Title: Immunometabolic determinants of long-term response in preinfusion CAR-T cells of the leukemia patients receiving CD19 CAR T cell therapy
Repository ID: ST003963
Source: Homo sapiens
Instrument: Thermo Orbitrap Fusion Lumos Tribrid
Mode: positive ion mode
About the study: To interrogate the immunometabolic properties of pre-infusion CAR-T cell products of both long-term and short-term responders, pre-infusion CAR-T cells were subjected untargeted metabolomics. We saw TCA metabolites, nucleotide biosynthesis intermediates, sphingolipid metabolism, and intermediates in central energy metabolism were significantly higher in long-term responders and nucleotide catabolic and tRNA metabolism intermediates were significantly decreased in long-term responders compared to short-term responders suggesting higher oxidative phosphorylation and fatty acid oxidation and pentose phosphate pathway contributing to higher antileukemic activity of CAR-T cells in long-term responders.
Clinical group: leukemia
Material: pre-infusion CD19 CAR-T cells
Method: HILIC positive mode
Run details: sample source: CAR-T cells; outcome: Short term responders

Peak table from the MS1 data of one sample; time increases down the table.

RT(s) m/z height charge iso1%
8 172.1332 1.2e5 - -
9 138.9688 1.2e5 - -
9 84.0637 1.0e5 - -
9 153.0659 9.7e4 - -
9 327.1800 8.9e4 - -
9 352.1422 9.2e4 - -
10 214.1801 1.2e5 - -
10 106.0651 9.5e4 - -
10 279.1589 9.1e4 - -
10 191.1291 1.1e5 - -
10 206.1401 9.3e4 - -
10 228.1236 9.2e4 - -
10 325.1641 8.9e4 - -
10 418.2438 8.8e4 - -
10 242.1390 8.7e4 - -
12 123.0998 9.8e5 - -
12 114.0913 9.4e5 - -
12 97.0647 4.9e5 - -
12 152.0706 3.2e5 - -
12 178.1227 2.2e5 - -
12 227.0093 1.6e5 - -
12 210.1125 1.2e5 - -
12 316.1757 1.1e5 - -
12 392.2458 1.0e5 - -
12 341.1957 1.0e5 - -
12 184.1332 8.9e4 - -
12 168.1382 8.7e4 - -
12 192.1244 2.6e5 - -
12 177.1134 1.9e5 - -
12 194.1176 1.6e5 - -
12 208.0209 1.3e5 - -
12 332.1705 1.2e5 - -
12 178.0724 1.1e5 - -
12 230.1395 1.1e5 - -
12 258.1464 1.0e5 - -
12 223.1187 1.0e5 - -
12 220.1332 9.3e4 - -
13 101.0345 3.5e5 - -
13 158.0924 1.5e5 - -
13 142.0975 1.3e5 - -
